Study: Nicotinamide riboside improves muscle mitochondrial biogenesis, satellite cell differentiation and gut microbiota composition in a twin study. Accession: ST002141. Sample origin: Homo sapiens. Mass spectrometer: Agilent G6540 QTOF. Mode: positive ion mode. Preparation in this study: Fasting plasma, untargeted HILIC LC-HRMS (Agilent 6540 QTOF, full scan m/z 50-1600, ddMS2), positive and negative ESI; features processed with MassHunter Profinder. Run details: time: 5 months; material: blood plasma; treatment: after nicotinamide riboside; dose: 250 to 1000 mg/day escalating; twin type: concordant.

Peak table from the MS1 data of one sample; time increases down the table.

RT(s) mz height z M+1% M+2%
434 145.076 5.8e2 - - -
434 227.174 6.3e2 - - -
434 157.061 5.9e2 - - -
434 143.119 4.6e2 - - -
435 225.130 6.7e2 - - -
435 308.293 5.8e2 - - -
435 354.340 5.5e2 - - -
435 384.402 4.6e2 - - -
435 229.198 4.4e2 - - -
436 282.280 4.1e2 - - -
436 208.134 7.6e2 - - -
436 195.147 5.4e2 - - -
436 340.353 4.0e2 - - -
437 212.142 7.2e2 - - -
437 515.102 5.6e2 - - -
437 129.103 1.4e3 - - -
437 347.137 1.1e3 - - -
437 493.123 5.7e2 - - -
437 469.392 3.8e2 - - -
438 284.293 9.6e2 - - -
438 584.474 5.6e2 - - -
438 169.095 5.6e2 - - -
438 628.497 3.8e2 - - -
439 119.089 1.2e3 - - -
439 109.076 7.3e2 - - -
439 413.267 4.9e2 - - -
439 239.149 4.4e2 - - -
439 199.133 5.1e2 - - -
439 147.077 4.3e2 - - -
440 428.387 3.9e2 - - -
440 229.200 3.7e2 - - -
440 256.174 4.0e2 - - -
440 242.222 3.9e2 - - -
440 425.365 3.8e2 - - -
441 584.472 4.6e2 - - -
441 453.348 3.9e2 - - -
441 128.081 3.7e2 - - -
442 384.348 1.0e3 - - -
442 308.297 6.1e2 - - -
442 156.113 4.0e2 - - -
442 276.194 7.3e2 - - -
442 251.188 4.0e2 - - -
443 125.107 1.8e3 - - -
443 182.986 1.6e3 - - -
443 165.111 5.0e2 - - -
444 664.457 8.6e2 - - -
444 429.401 3.8e2 - - -
444 141.958 1.5e3 - - -
444 439.384 6.2e2 - - -
444 223.989 4.1e2 - - -
444 133.076 3.9e2 - - -
444 131.929 3.8e2 - - -
445 64.015 1.2e3 - - -
445 708.507 6.0e2 - - -
445 157.170 4.1e2 - - -
446 322.287 5.5e2 - - -
446 139.049 4.8e2 - - -
447 600.468 6.0e2 - - -
447 340.353 4.7e2 - - -
448 276.120 1.6e3 - - -
448 395.357 5.8e2 - - -
448 227.172 5.5e2 - - -
448 437.345 4.9e2 - - -
448 172.957 6.6e2 - - -
448 497.424 4.6e2 - - -
448 453.397 4.1e2 - - -
449 203.064 6.3e2 - - -
450 167.012 5.6e2 - - -
450 527.433 5.1e2 - - -
450 316.322 5.0e2 - - -
450 142.097 5.9e2 - - -
450 377.326 5.5e2 - - -
451 226.183 5.7e2 - - -
451 229.198 5.2e2 - - -
451 90.935 4.2e2 - - -
451 155.082 3.7e2 - - -
451 436.340 1.5e3 - - -
451 393.288 3.9e2 - - -
451 174.954 3.8e2 - - -
452 181.989 5.2e2 - - -
452 272.232 4.8e2 - - -
452 171.149 4.6e2 - - -
453 357.007 1.1e3 - - -
453 376.992 6.1e2 - - -
453 355.012 2.1e3 - - -
453 675.676 5.3e2 - - -
453 195.185 5.1e2 - - -
454 237.232 7.2e2 - - -
454 212.145 7.1e2 - - -
455 143.117 6.8e2 - - -
455 241.014 4.2e2 - - -
456 152.037 1.2e3 - - -
456 223.989 1.1e3 - - -
456 153.033 1.0e3 - - -
456 157.133 5.1e2 - - -
456 112.006 4.7e2 - - -
456 311.970 4.5e2 - - -
456 181.170 4.5e2 - - -
456 182.962 4.2e2 - - -
457 110.009 2.3e3 - - -
457 239.017 1.5e3 - - -
457 350.014 8.6e2 - - -
457 227.172 7.5e2 - - -
457 308.294 6.6e2 - - -
457 316.319 4.1e2 - - -
457 255.941 4.0e2 - - -
458 350.327 9.7e2 1 35 -
459 384.402 5.4e2 - - -
460 199.131 6.9e2 - - -
461 226.159 7.5e2 - - -
461 279.158 6.2e2 - - -
461 371.000 1.9e3 - - -
461 697.028 6.6e2 - - -
461 114.055 5.1e2 - - -
462 156.078 7.6e2 - - -
462 227.175 6.7e2 - - -
462 227.155 5.1e2 - - -
462 658.506 5.0e2 - - -
462 272.236 4.5e2 - - -
462 211.088 4.4e2 - - -
462 679.510 3.8e2 - - -
462 103.049 6.2e2 - - -
463 384.344 8.9e2 - - -
463 336.324 7.4e2 - - -
463 378.322 4.7e2 - - -
464 184.985 5.1e2 - - -
464 437.344 4.9e2 - - -
464 90.935 5.3e2 - - -
464 112.039 3.8e2 - - -
465 244.191 8.6e2 - - -
465 123.055 5.4e2 - - -
465 358.367 4.0e2 - - -
466 168.122 5.5e2 - - -
466 340.351 4.5e2 - - -
466 644.493 4.1e2 - - -
466 408.367 8.7e2 - - -
466 347.018 5.1e2 - - -
467 229.197 6.2e2 - - -
467 346.010 5.7e2 - - -
468 350.323 9.9e2 1 30 -
468 195.150 4.5e2 - - -
469 193.142 8.9e2 - - -
469 377.325 4.0e2 - - -
469 208.133 4.9e2 - - -
469 600.468 4.3e2 - - -
470 203.065 5.0e2 - - -
470 325.201 4.6e2 - - -
470 243.137 4.0e2 - - -
471 212.142 5.6e2 - - -
472 384.347 1.0e3 - - -
472 141.959 9.8e2 - - -
472 312.362 5.7e2 - - -
472 571.463 5.3e2 - - -
472 142.947 4.7e2 - - -
472 208.135 8.7e2 - - -
473 394.165 8.5e2 - - -
473 428.336 7.6e2 - - -
473 226.159 5.6e2 - - -
473 312.326 5.4e2 - - -
473 227.174 6.5e2 - - -
473 171.148 3.9e2 - - -
474 199.131 7.8e2 - - -
474 167.013 7.0e2 - - -
474 658.505 4.6e2 - - -
474 137.072 4.6e2 - - -
474 143.116 4.2e2 - - -
475 570.457 1.0e3 - - -
475 364.341 6.7e2 - - -
475 566.570 4.5e2 - - -
476 142.939 1.4e3 - - -
477 308.913 9.8e2 - - -
477 435.321 8.4e2 - - -
477 234.947 7.5e2 - - -
477 145.985 7.0e2 - - -
477 240.906 6.7e2 - - -
477 308.293 6.1e2 - - -
477 229.199 5.6e2 - - -
477 483.409 5.4e2 - - -
477 137.983 5.4e2 - - -
477 358.092 5.1e2 - - -
477 166.121 4.8e2 - - -
477 395.172 4.1e2 - - -
477 355.890 3.9e2 - - -
477 263.087 2.3e3 - - -
477 382.881 1.4e3 - - -
477 366.910 8.8e2 - - -
477 387.837 8.5e2 - - -
477 276.196 8.3e2 - - -
477 675.675 7.8e2 1 40 -
477 235.093 7.7e2 - - -
477 59.060 3.9e2 - - -
477 147.075 3.7e2 - - -
478 225.130 5.9e2 - - -
478 371.864 5.1e2 - - -
478 502.828 4.3e2 - - -
478 336.321 7.5e2 - - -
478 266.223 4.3e2 - - -
479 165.112 5.7e2 - - -
479 142.099 4.8e2 - - -
479 162.113 3.8e2 - - -
480 227.171 5.3e2 - - -
480 708.504 5.1e2 1 46 -
480 437.348 5.0e2 - - -
480 313.877 4.1e2 - - -
480 227.175 6.8e2 - - -
480 147.984 6.1e2 - - -
481 380.339 6.6e2 - - -
482 193.140 6.8e2 - - -
482 171.148 3.9e2 - - -
483 212.144 6.0e2 - - -
483 129.102 5.9e2 - - -
483 137.070 3.8e2 - - -
484 202.996 4.1e2 - - -
484 424.363 8.4e2 - - -
484 112.039 6.1e2 - - -
484 428.335 4.9e2 - - -
484 157.134 4.2e2 - - -
485 193.143 6.4e2 - - -
485 226.159 4.4e2 - - -
485 229.199 3.8e2 - - -
486 104.071 1.2e3 - - -
486 322.286 4.6e2 - - -
486 211.085 3.7e2 - - -
487 600.466 5.4e2 - - -
488 199.131 6.4e2 - - -
488 307.911 6.3e2 - - -
488 527.433 4.7e2 - - -
488 209.136 4.0e2 - - -
488 359.902 1.8e3 - - -
488 171.005 5.4e2 - - -
488 90.935 4.2e2 - - -
488 571.459 3.9e2 - - -
489 344.875 2.3e3 - - -
489 448.834 1.9e3 - - -
489 385.902 1.4e3 - - -
489 474.833 1.3e3 - - -
489 323.931 1.1e3 - - -
489 578.792 9.4e2 - - -
489 516.821 6.5e2 - - -
489 145.076 5.2e2 - - -
489 620.779 4.8e2 - - -
489 422.835 4.5e2 - - -
489 157.170 4.2e2 - - -
489 111.091 3.9e2 - - -
489 318.876 2.2e3 - - -
489 64.016 1.6e3 - - -
489 84.959 1.5e3 - - -
489 413.266 9.0e2 - - -
489 386.864 7.7e2 - - -
489 552.792 7.5e2 - - -
489 140.917 5.6e2 - - -
489 188.918 5.2e2 - - -
489 412.863 4.7e2 - - -
489 294.207 3.8e2 - - -
490 382.380 9.7e2 - - -
491 282.906 1.4e3 - - -
491 427.888 7.1e2 - - -
491 142.097 4.8e2 - - -
491 136.112 9.1e2 - - -
492 483.405 4.4e2 - - -
493 364.957 5.0e2 - - -
493 454.851 4.6e2 - - -
493 137.071 4.0e2 - - -
494 218.980 8.5e2 - - -
494 308.292 5.5e2 - - -
494 195.184 5.4e2 - - -
494 111.055 5.3e2 - - -
494 271.918 5.3e2 - - -
494 239.081 4.6e2 - - -
494 644.492 4.6e2 - - -
494 212.145 4.2e2 - - -
494 135.054 3.7e2 - - -
494 380.337 8.9e2 - - -
494 311.312 4.4e2 - - -
495 136.930 5.2e2 - - -
495 235.000 1.4e3 - - -
495 157.133 4.1e2 - - -
496 177.957 8.0e2 - - -
496 225.133 5.2e2 - - -
496 153.138 5.0e2 - - -
497 152.947 9.3e2 - - -
497 312.362 4.7e2 - - -
497 261.962 4.6e2 - - -
497 243.287 3.9e2 - - -
497 193.974 8.6e2 - - -
497 307.914 6.5e2 - - -
497 124.039 4.4e2 - - -
498 350.890 4.7e2 - - -
499 394.166 6.3e2 - - -
499 538.538 4.4e2 - - -
499 658.506 5.1e2 - - -
499 90.935 4.8e2 - - -
500 151.036 4.8e2 - - -
501 393.289 4.5e2 - - -
502 168.017 4.9e2 - - -
502 395.165 4.7e2 - - -
502 584.472 4.1e2 - - -
502 229.199 4.8e2 - - -
502 380.334 4.6e2 - - -
503 364.341 5.0e2 - - -
503 225.131 6.4e2 - - -
503 325.206 5.1e2 - - -
503 243.287 4.3e2 - - -
503 600.469 4.0e2 - - -
503 181.134 3.9e2 - - -
504 378.980 1.3e3 - - -
504 503.960 1.2e3 - - -
504 476.955 6.8e2 - - -
504 168.014 5.5e2 - - -
505 308.294 5.7e2 - - -
505 284.298 4.6e2 - - -
505 318.873 4.5e2 - - -
505 340.352 4.1e2 - - -
505 377.325 4.3e2 - - -
506 336.324 7.1e2 - - -
506 195.186 5.5e2 - - -
506 266.222 5.3e2 - - -
506 242.221 3.9e2 - - -
506 284.295 7.6e2 - - -
507 584.476 3.7e2 - - -
508 437.344 6.2e2 - - -
508 279.158 6.3e2 - - -
508 614.481 5.3e2 - - -
509 227.174 6.1e2 - - -
510 496.420 7.8e2 - - -
510 540.450 6.7e2 - - -
511 600.466 5.1e2 - - -
511 114.091 4.2e2 - - -
512 195.149 4.0e2 - - -
512 325.202 3.7e2 - - -
513 237.233 6.5e2 - - -
513 336.320 5.4e2 - - -
513 229.198 5.2e2 - - -
514 136.931 5.0e2 - - -
514 384.405 4.4e2 - - -
514 537.534 8.4e2 - - -
514 243.287 4.9e2 - - -
514 378.320 3.8e2 - - -
514 168.016 3.8e2 - - -
515 143.117 5.4e2 - - -
515 675.674 4.8e2 - - -
516 380.337 6.6e2 - - -
516 340.352 4.7e2 - - -
516 364.345 3.9e2 - - -
516 422.323 3.8e2 - - -
516 112.039 5.5e2 - - -
516 137.070 4.3e2 - - -
516 628.499 4.2e2 - - -
517 251.185 4.5e2 - - -
517 103.050 4.4e2 - - -
517 124.039 6.9e2 - - -
517 413.266 4.7e2 - - -
517 614.480 4.5e2 - - -
518 208.131 5.2e2 - - -
518 322.284 4.9e2 - - -
518 226.182 4.7e2 - - -
519 239.082 5.4e2 - - -
519 384.401 5.2e2 - - -
519 157.134 4.4e2 - - -
519 212.142 6.3e2 - - -
520 111.055 4.9e2 - - -
520 151.035 4.2e2 - - -
520 181.133 4.2e2 - - -
520 171.149 3.8e2 - - -
520 211.003 3.8e2 - - -
521 193.973 8.0e2 - - -
521 203.063 5.3e2 - - -
522 437.346 6.2e2 - - -
522 393.290 5.8e2 - - -
522 428.336 5.5e2 - - -
523 226.179 5.0e2 - - -
523 584.474 4.0e2 - - -
524 408.366 7.5e2 - - -
524 157.170 3.8e2 - - -
525 384.400 6.3e2 - - -
525 266.224 6.0e2 - - -
525 225.131 6.0e2 - - -
525 439.382 4.7e2 - - -
527 312.362 5.9e2 - - -
527 133.076 5.2e2 - - -
527 358.370 3.8e2 - - -
527 279.158 5.4e2 - - -
528 211.086 5.5e2 - - -
528 203.063 5.1e2 - - -
528 165.112 3.9e2 - - -
528 147.055 3.8e2 - - -
529 136.112 9.5e2 - - -
529 336.321 6.2e2 - - -
529 413.266 5.0e2 - - -
529 565.566 4.5e2 - - -
529 226.182 4.4e2 - - -
529 114.065 4.2e2 - - -
529 214.181 3.9e2 - - -
530 177.957 6.6e2 - - -
530 227.154 6.5e2 - - -
530 168.123 6.3e2 - - -
530 195.187 5.3e2 - - -
530 540.447 4.7e2 - - -
530 384.403 5.2e2 - - -
530 272.235 4.0e2 - - -
